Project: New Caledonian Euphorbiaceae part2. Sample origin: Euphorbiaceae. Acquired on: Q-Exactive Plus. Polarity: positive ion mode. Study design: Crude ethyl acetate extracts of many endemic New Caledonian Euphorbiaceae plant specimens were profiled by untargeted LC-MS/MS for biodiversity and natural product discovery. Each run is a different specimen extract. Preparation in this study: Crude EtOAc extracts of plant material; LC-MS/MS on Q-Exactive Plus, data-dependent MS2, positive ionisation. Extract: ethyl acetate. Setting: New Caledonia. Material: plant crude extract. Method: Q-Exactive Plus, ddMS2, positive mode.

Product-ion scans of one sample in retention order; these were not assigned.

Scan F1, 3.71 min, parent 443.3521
BEGIN PEAKS
95.0860(999)
121.1013(920)
109.1015(821)
135.1168(714)
107.0856(634)
147.1167(575)
133.1014(567)
221.1532(543)
159.1167(529)
119.0856(506)
81.0704(505)
145.1012(472)
163.1115(469)
191.1796(462)
123.1170(460)
443.3512(435)
149.1323(429)
137.1323(429)
93.0703(414)
173.1322(371)
161.1322(368)
175.1484(367)
163.1487(363)
69.0704(323)
105.0700(308)
187.1479(282)
189.1638(278)
199.1479(253)
END PEAKS

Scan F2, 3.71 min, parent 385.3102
BEGIN PEAKS
163.1117(999)
135.1169(865)
191.1794(788)
95.0859(782)
81.0704(591)
145.1013(583)
121.1013(581)
109.1014(539)
123.1169(492)
177.1272(453)
147.1170(430)
107.0859(429)
119.0858(424)
149.1327(381)
93.0702(332)
367.2991(319)
161.1325(313)
133.1012(312)
159.1169(298)
163.1483(250)
161.0959(245)
105.0703(236)
137.0965(209)
189.1638(199)
203.1791(197)
149.0963(186)
137.1322(179)
175.1111(176)
END PEAKS

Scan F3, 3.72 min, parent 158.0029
BEGIN PEAKS
106.9922(999)
125.0025(927)
97.0079(281)
128.9507(232)
55.9351(202)
78.9975(198)
115.9642(134)
135.9452(117)
146.9611(69)
117.9596(67)
74.9380(48)
69.0704(44)
90.9480(43)
153.9557(38)
107.9506(38)
72.9376(36)
END PEAKS

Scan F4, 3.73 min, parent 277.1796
BEGIN PEAKS
123.0804(999)
231.1740(933)
121.1013(707)
109.0650(530)
213.1634(444)
277.1796(339)
139.1115(293)
173.1321(261)
97.0650(198)
95.0859(175)
111.0805(165)
167.1062(155)
149.0962(123)
109.1012(114)
135.1167(106)
81.0702(105)
121.0650(104)
107.0855(104)
93.0705(99)
203.1432(92)
107.0494(86)
123.1169(81)
119.0856(73)
147.1165(73)
161.1319(73)
131.0855(72)
232.1777(69)
157.1008(69)
END PEAKS

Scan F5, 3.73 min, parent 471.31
BEGIN PEAKS
133.1011(999)
95.0859(822)
121.1013(759)
107.0857(721)
147.1167(689)
119.0857(636)
135.1167(619)
109.1015(609)
161.1323(600)
159.1167(583)
145.1010(582)
173.1324(519)
81.0704(475)
187.1482(465)
105.0703(444)
93.0704(442)
189.1638(408)
175.1476(407)
199.1479(391)
149.1320(381)
185.1322(365)
157.1010(360)
201.1633(352)
171.1164(348)
131.0854(293)
123.1171(288)
69.0704(275)
95.0492(275)
END PEAKS

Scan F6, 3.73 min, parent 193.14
BEGIN PEAKS
119.0492(999)
120.0525(153)
193.1415(109)
100.0759(78)
72.0449(40)
END PEAKS

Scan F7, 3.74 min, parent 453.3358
BEGIN PEAKS
95.0858(999)
121.1012(968)
133.1010(880)
147.1167(873)
107.0856(845)
119.0855(840)
145.1009(781)
159.1167(744)
187.1478(712)
109.1015(704)
81.0703(659)
201.1636(638)
135.1168(627)
161.1326(592)
173.1320(579)
105.0700(571)
157.1009(553)
199.1482(516)
185.1319(497)
171.1168(478)
175.1480(415)
131.0856(399)
189.1635(390)
149.1323(339)
93.0703(336)
183.1170(327)
123.1170(321)
69.0704(319)
END PEAKS

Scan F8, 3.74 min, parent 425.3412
BEGIN PEAKS
95.0858(999)
109.1013(658)
121.1012(640)
81.0703(600)
147.1167(574)
107.0857(550)
137.1324(550)
135.1167(531)
119.0857(495)
161.1322(479)
133.1012(445)
145.1009(441)
123.1168(393)
159.1167(387)
149.1324(373)
187.1480(346)
93.0702(341)
189.1636(327)
163.1480(320)
175.1479(286)
173.1321(283)
105.0701(271)
201.1633(242)
69.0704(216)
185.1325(213)
199.1480(197)
171.1167(191)
203.1791(181)
END PEAKS

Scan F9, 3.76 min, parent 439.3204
BEGIN PEAKS
161.1325(999)
147.1167(965)
121.1014(904)
145.1011(897)
133.1013(887)
107.0858(859)
95.0859(841)
185.1324(818)
159.1168(808)
119.0857(772)
173.1322(750)
109.1013(746)
135.1168(709)
64.0417(604)
175.1481(571)
187.1478(561)
105.0701(537)
157.1010(502)
83.0860(492)
97.1012(489)
99.0446(472)
203.1424(465)
93.0702(457)
439.3232(435)
199.1479(426)
81.0705(421)
421.3098(389)
189.1636(381)
END PEAKS

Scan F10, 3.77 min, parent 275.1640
BEGIN PEAKS
275.1639(999)
229.1586(580)
147.0803(563)
173.0960(361)
133.0647(250)
107.0493(224)
159.0801(193)
109.1015(152)
97.0651(151)
121.0646(124)
109.0649(96)
95.0858(84)
119.0856(68)
239.1427(60)
105.0702(60)
257.1534(59)
145.1011(57)
187.1117(56)
211.1484(55)
201.1279(54)
69.0703(53)
161.0960(51)
171.1164(49)
133.1012(47)
176.1191(47)
230.1620(46)
147.1173(46)
107.0857(44)
END PEAKS

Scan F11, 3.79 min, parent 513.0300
BEGIN PEAKS
392.9899(999)
335.0300(240)
385.0089(186)
115.0370(143)
357.0130(139)
393.9923(65)
361.9742(44)
415.8883(37)
410.8478(34)
275.2018(34)
119.0864(34)
98.0956(33)
114.0914(32)
129.0328(32)
147.1167(32)
69.0704(31)
243.1170(31)
END PEAKS

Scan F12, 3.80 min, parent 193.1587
BEGIN PEAKS
135.1168(999)
107.0858(712)
193.1586(687)
175.1480(684)
133.1012(417)
119.0856(314)
105.0701(269)
137.0959(236)
119.0492(228)
93.0702(212)
111.0806(204)
95.0860(177)
81.0704(175)
71.0497(140)
123.0806(130)
121.1015(99)
123.1168(90)
147.1167(88)
135.0443(78)
109.1014(75)
136.1200(70)
79.0547(70)
69.0703(67)
107.9602(65)
151.1113(59)
133.0646(53)
109.0651(47)
176.1513(46)
END PEAKS

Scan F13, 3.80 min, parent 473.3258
BEGIN PEAKS
133.1011(999)
119.0857(964)
95.0859(912)
339.9896(864)
147.1167(816)
159.1170(769)
135.0806(758)
81.0704(753)
121.1012(735)
145.1010(708)
173.1325(703)
107.0858(692)
109.1015(673)
161.1323(635)
185.1327(541)
135.1166(524)
95.0495(513)
171.1165(482)
149.0958(481)
99.0441(479)
175.1113(476)
105.0701(473)
64.9879(471)
203.1431(416)
137.0960(405)
149.1326(404)
93.0703(379)
69.0704(372)
END PEAKS

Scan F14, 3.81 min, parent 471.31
BEGIN PEAKS
95.0494(999)
133.1013(463)
121.1013(456)
95.0859(423)
64.0201(409)
107.0858(388)
159.1169(365)
173.1325(328)
119.0856(320)
109.1015(317)
145.1008(292)
147.1167(280)
161.1325(245)
171.1165(227)
187.1473(221)
175.1480(219)
135.1168(218)
105.0700(210)
131.0855(207)
93.0703(201)
81.0704(196)
185.1323(194)
69.0703(189)
199.1483(185)
157.1012(168)
189.1636(163)
149.0959(155)
123.0806(155)
END PEAKS

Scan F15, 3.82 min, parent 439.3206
BEGIN PEAKS
121.1013(999)
147.1167(972)
133.1012(955)
107.0858(896)
95.0858(797)
161.1322(746)
69.0705(723)
119.0856(720)
159.1168(691)
81.0703(670)
145.1010(652)
109.1014(641)
173.1324(637)
175.1481(606)
105.0701(584)
135.1168(579)
365.1633(579)
187.1479(470)
189.1639(467)
171.1167(457)
175.1116(438)
199.1477(412)
185.1326(410)
157.1009(409)
93.0702(396)
383.1734(382)
143.0852(359)
163.1479(349)
END PEAKS

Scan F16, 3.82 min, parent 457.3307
BEGIN PEAKS
121.1013(999)
119.0857(901)
107.0859(878)
133.1011(842)
147.1166(837)
109.1014(773)
95.0859(724)
81.0704(671)
159.1167(663)
173.1325(588)
161.1324(572)
135.1167(537)
145.1011(534)
93.0702(513)
185.1320(499)
175.1481(459)
69.0704(436)
187.1478(403)
123.1170(401)
189.1642(399)
157.1006(389)
205.1587(364)
149.1324(357)
163.1118(355)
439.3198(346)
131.0858(345)
171.1169(317)
203.1426(297)
END PEAKS

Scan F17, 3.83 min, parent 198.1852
BEGIN PEAKS
198.1851(999)
165.0545(511)
166.0578(170)
174.9851(26)
125.0025(21)
83.0859(18)
97.1017(17)
END PEAKS

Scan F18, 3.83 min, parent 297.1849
BEGIN PEAKS
145.1012(999)
297.1849(486)
236.1556(369)
251.1793(361)
282.1613(315)
195.1168(270)
209.1316(148)
237.1633(147)
93.0704(134)
131.0857(111)
119.0861(82)
95.0859(69)
107.0859(67)
157.1012(63)
169.1013(56)
252.1833(56)
183.1172(52)
223.1483(49)
133.1016(49)
81.0707(48)
236.9847(47)
181.1015(31)
END PEAKS

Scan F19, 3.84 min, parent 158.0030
BEGIN PEAKS
106.9923(999)
125.0027(938)
97.0080(298)
128.9509(233)
78.9976(203)
55.9352(179)
115.9644(146)
135.9454(105)
117.9597(75)
146.9614(57)
74.9381(48)
90.9482(42)
88.9689(36)
107.9507(32)
72.9377(30)
END PEAKS

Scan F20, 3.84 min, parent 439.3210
BEGIN PEAKS
107.0859(999)
147.1167(949)
95.0860(944)
121.1014(942)
159.1169(917)
119.0859(862)
109.1016(832)
133.1014(804)
161.1322(779)
173.1327(744)
145.1012(741)
135.1169(705)
81.0704(629)
187.1483(562)
175.1481(517)
105.0701(506)
219.1381(480)
93.0702(473)
123.1169(427)
69.0706(422)
157.1015(403)
191.1795(374)
171.1166(357)
163.1118(356)
185.1324(355)
175.1116(354)
131.0854(353)
149.1326(336)
END PEAKS

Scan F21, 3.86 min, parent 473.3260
BEGIN PEAKS
455.3152(999)
437.3053(556)
137.0962(511)
205.1589(509)
217.1223(495)
95.0859(486)
121.1014(470)
109.1013(452)
63.9515(422)
119.0856(361)
147.1167(360)
133.1010(345)
175.1117(340)
107.0859(340)
159.1170(326)
135.1170(323)
163.1116(312)
145.1007(307)
189.1273(291)
161.1324(281)
173.1322(270)
456.3186(270)
407.2945(263)
201.1274(255)
171.1165(246)
81.0702(243)
185.1325(231)
187.1110(219)
END PEAKS

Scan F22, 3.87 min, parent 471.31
BEGIN PEAKS
119.0857(999)
95.0860(990)
159.1169(987)
107.0859(941)
121.1015(861)
133.1013(752)
145.1012(721)
147.1172(714)
95.0497(689)
173.1324(656)
161.1330(651)
109.1017(634)
175.1116(610)
157.1010(594)
201.1271(538)
199.1485(521)
135.1166(511)
171.1168(506)
93.0705(478)
105.0704(457)
131.0855(447)
187.1487(446)
69.0704(410)
185.1326(409)
189.1275(404)
175.1481(396)
411.2891(386)
203.1431(347)
END PEAKS

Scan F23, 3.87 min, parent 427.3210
BEGIN PEAKS
137.0597(999)
95.0859(812)
121.1011(549)
135.1167(516)
107.0860(480)
191.1798(468)
109.1016(440)
81.0705(439)
133.1014(401)
137.1319(328)
149.1327(326)
163.1478(295)
119.0858(271)
147.1171(266)
145.1009(266)
159.1164(264)
123.1172(241)
179.1065(228)
171.1172(212)
93.0702(204)
161.1326(204)
173.1325(195)
187.1118(176)
69.0705(171)
175.1118(168)
97.1017(159)
189.1635(159)
175.1482(156)
END PEAKS

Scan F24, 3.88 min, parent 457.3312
BEGIN PEAKS
121.1014(999)
133.1014(904)
119.0858(867)
147.1171(859)
107.0858(784)
135.1170(768)
109.1014(738)
161.1324(727)
95.0860(679)
64.0542(662)
159.1171(645)
173.1325(643)
175.1483(610)
185.1326(596)
81.0704(578)
145.1011(547)
123.1170(468)
189.1638(444)
157.1014(411)
187.1483(407)
93.0702(381)
149.1326(374)
201.1645(373)
203.1436(363)
105.0705(350)
163.1114(346)
69.0706(338)
131.0860(331)
END PEAKS

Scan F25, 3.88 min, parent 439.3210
BEGIN PEAKS
161.1325(999)
107.0859(676)
119.0857(654)
95.0859(646)
159.1168(642)
173.1324(611)
133.1015(610)
147.1169(570)
121.1012(554)
109.1015(548)
145.1011(506)
189.1637(421)
135.1168(416)
175.1487(411)
187.1483(409)
81.0704(409)
199.1484(382)
157.1010(379)
105.0702(353)
93.0702(336)
185.1325(328)
69.0705(281)
171.1168(280)
201.1646(279)
123.1169(275)
201.1281(257)
217.1588(253)
131.0860(239)
END PEAKS

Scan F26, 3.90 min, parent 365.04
BEGIN PEAKS
306.0287(999)
333.0158(415)
321.0522(223)
286.0835(94)
307.0314(60)
64.0240(60)
289.0255(56)
290.0339(46)
291.0066(40)
277.0259(38)
305.0212(37)
END PEAKS

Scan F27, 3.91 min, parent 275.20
BEGIN PEAKS
119.0858(999)
91.0547(935)
275.2008(902)
133.1014(878)
105.0703(673)
147.1170(637)
93.0703(514)
81.0704(513)
95.0860(476)
107.0496(443)
145.1014(420)
67.0549(416)
131.0854(402)
79.0547(370)
121.1013(354)
55.0550(346)
107.0858(333)
97.0652(298)
159.1171(296)
149.0967(258)
117.0704(232)
173.1330(210)
69.0707(202)
83.0864(193)
161.1332(182)
135.0810(179)
109.1016(176)
135.1172(172)
END PEAKS

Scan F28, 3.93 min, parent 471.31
BEGIN PEAKS
133.1015(999)
121.1015(963)
155.0703(916)
95.0860(911)
107.0860(897)
119.0859(835)
95.0497(814)
147.1170(806)
159.1172(779)
145.1016(772)
109.1016(700)
161.1329(678)
135.1171(668)
81.0706(598)
175.1486(567)
93.0705(561)
173.1329(559)
187.1481(510)
193.0496(508)
123.1171(481)
175.1122(477)
171.1170(467)
173.0965(452)
201.1282(443)
69.0707(443)
189.1640(419)
205.1581(415)
203.1432(412)
END PEAKS

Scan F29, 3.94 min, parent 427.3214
BEGIN PEAKS
95.0861(999)
121.1015(979)
173.1327(939)
205.1226(753)
135.1169(746)
107.0859(737)
159.1169(714)
191.1796(711)
133.1013(693)
119.0857(685)
109.1016(679)
147.1169(662)
145.1014(550)
149.1325(527)
81.0704(519)
191.1068(478)
161.1324(431)
105.0703(421)
219.1389(419)
203.1797(382)
175.1484(374)
217.1222(363)
93.0704(359)
123.1172(340)
163.1479(326)
131.0858(309)
189.1637(293)
83.0861(257)
END PEAKS

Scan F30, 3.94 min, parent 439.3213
BEGIN PEAKS
95.0860(999)
133.1014(974)
107.0859(930)
109.1017(910)
159.1172(889)
121.1015(881)
119.0859(819)
81.0706(794)
145.1014(741)
147.1173(685)
135.1169(608)
173.1324(601)
187.1482(587)
161.1324(574)
157.1013(539)
93.0704(519)
185.1328(511)
171.1170(472)
105.0703(449)
131.0858(447)
123.1173(412)
83.0862(376)
175.1487(375)
149.1331(373)
149.0964(358)
69.0705(350)
201.1275(349)
175.1120(343)
END PEAKS
